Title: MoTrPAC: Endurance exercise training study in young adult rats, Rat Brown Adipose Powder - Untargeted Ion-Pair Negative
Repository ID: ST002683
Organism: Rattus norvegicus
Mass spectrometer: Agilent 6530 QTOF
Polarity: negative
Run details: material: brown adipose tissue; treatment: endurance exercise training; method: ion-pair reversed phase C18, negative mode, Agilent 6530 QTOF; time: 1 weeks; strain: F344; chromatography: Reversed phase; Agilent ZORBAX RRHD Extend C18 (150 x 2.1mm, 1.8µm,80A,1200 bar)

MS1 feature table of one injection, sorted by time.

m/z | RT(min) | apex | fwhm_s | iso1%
523.907 | 4.16 | 2.0e3 | 21 | -
316.979 | 4.18 | 5.8e3 | 28 | -
392.965 | 4.18 | 5.3e3 | 26 | -
592.938 | 4.18 | 2.1e3 | 24 | -
381.009 | 4.19 | 5.1e3 | 25 | 24
476.963 | 4.19 | 2.3e3 | 25 | -
550.889 | 4.19 | 2.1e3 | 21 | -
480.985 | 4.21 | 4.3e3 | 26 | -
353.963 | 4.21 | 2.4e3 | 24 | -
429.949 | 4.23 | 4.6e3 | 25 | -
59.014 | 4.23 | 3.3e3 | 27 | -
435.965 | 4.24 | 3.2e3 | 24 | -
611.925 | 4.24 | 2.3e3 | 23 | -
614.920 | 4.24 | 2.1e3 | 19 | -
580.985 | 4.24 | 2.1e3 | 23 | -
347.946 | 4.26 | 4.2e3 | 25 | -
447.921 | 4.26 | 3.9e3 | 25 | 39
124.008 | 4.26 | 2.7e3 | 13 | -
410.938 | 4.26 | 2.7e3 | 29 | -
576.941 | 4.28 | 2.0e3 | 3 | -
229.998 | 4.33 | 4.1e3 | 12 | -
132.030 | 4.34 | 6.9e3 | 8 | -
231.956 | 4.34 | 6.3e3 | 5 | -
200.973 | 4.34 | 2.7e3 | 8 | -
386.987 | 4.34 | 2.6e3 | 11 | -
318.984 | 4.34 | 2.6e3 | 4 | -
309.032 | 4.34 | 2.3e3 | 5 | -
342.970 | 4.34 | 2.1e3 | 5 | -
442.069 | 4.34 | 2.0e3 | 6 | -
436.053 | 4.36 | 4.9e3 | 7 | 21
115.921 | 4.36 | 3.0e3 | 6 | -
320.988 | 4.36 | 3.0e3 | 6 | -
480.946 | 4.36 | 2.6e3 | 9 | -
324.999 | 4.36 | 2.3e3 | 7 | -
458.036 | 4.36 | 2.2e3 | 6 | -
317.980 | 4.38 | 6.0e3 | 6 | -
303.015 | 4.38 | 5.2e3 | 7 | -
966.000 | 4.41 | 8.7e3 | 4 | -
983.000 | 4.41 | 8.3e3 | 4 | -
1053.030 | 4.41 | 6.6e3 | 3 | -
1155.977 | 4.41 | 6.0e3 | 4 | -
955.971 | 4.41 | 5.4e3 | 4 | -
1035.936 | 4.41 | 4.9e3 | 4 | -
1122.959 | 4.41 | 4.6e3 | 6 | -
1088.024 | 4.41 | 2.2e3 | 4 | -
266.946 | 4.43 | 7.8e3 | 7 | -
335.049 | 4.44 | 3.9e3 | 6 | -
364.966 | 4.46 | 2.6e3 | 6 | -
342.983 | 4.46 | 2.4e3 | 7 | -
325.010 | 4.46 | 2.0e3 | 7 | -
165.005 | 4.48 | 7.6e3 | 10 | -
197.032 | 4.48 | 7.1e3 | 9 | -
166.012 | 4.48 | 2.1e3 | 6 | -
574.947 | 4.53 | 2.4e3 | 18 | -
611.922 | 4.56 | 2.3e3 | 12 | -
482.981 | 4.56 | 2.0e3 | 8 | -
365.135 | 4.58 | 3.4e3 | 10 | -
476.961 | 4.58 | 2.6e3 | 17 | -
463.011 | 4.58 | 2.2e3 | 18 | -
480.984 | 4.61 | 3.8e3 | 15 | 27
492.949 | 4.61 | 2.7e3 | 18 | -
412.933 | 4.61 | 2.6e3 | 17 | -
592.941 | 4.61 | 2.3e3 | 31 | -
431.941 | 4.61 | 2.1e3 | 34 | -
474.968 | 4.63 | 4.0e3 | 17 | 32
556.970 | 4.63 | 3.0e3 | 14 | -
299.006 | 4.64 | 6.5e3 | 17 | -
392.965 | 4.64 | 4.5e3 | 17 | -
498.984 | 4.64 | 2.6e3 | 15 | -
456.996 | 4.64 | 2.5e3 | 75 | -
449.917 | 4.64 | 2.2e3 | 17 | -
398.982 | 4.66 | 5.0e3 | 15 | -
516.956 | 4.66 | 2.9e3 | 17 | -
538.995 | 4.66 | 2.0e3 | 33 | -
124.008 | 4.71 | 2.9e3 | 12 | -
103.921 | 4.71 | 2.6e3 | 8 | -
379.976 | 4.71 | 2.0e3 | 12 | -
404.064 | 4.73 | 5.9e3 | 11 | 28
486.067 | 4.73 | 2.8e3 | 10 | -
580.025 | 4.73 | 2.7e3 | 10 | -
173.102 | 4.73 | 2.6e3 | 6 | -
447.086 | 4.73 | 2.4e3 | 6 | -
577.017 | 4.73 | 2.3e3 | 11 | -
585.009 | 4.73 | 2.1e3 | 10 | -
334.920 | 4.73 | 2.0e3 | 9 | -
322.061 | 4.74 | 1.0e4 | 9 | 16
351.133 | 4.74 | 9.6e3 | 6 | 21
337.026 | 4.74 | 9.5e3 | 8 | 25
442.083 | 4.74 | 7.5e3 | 6 | 38
427.119 | 4.74 | 6.0e3 | 7 | -
340.033 | 4.74 | 5.4e3 | 10 | 27
445.091 | 4.74 | 5.2e3 | 6 | -
422.036 | 4.74 | 4.6e3 | 9 | -
500.002 | 4.74 | 4.6e3 | 7 | -
504.039 | 4.74 | 4.0e3 | 9 | 32
527.095 | 4.74 | 3.8e3 | 6 | 38
360.163 | 4.74 | 3.6e3 | 5 | -
173.962 | 4.74 | 3.6e3 | 7 | -
501.026 | 4.74 | 2.8e3 | 8 | -
451.113 | 4.74 | 2.7e3 | 6 | -
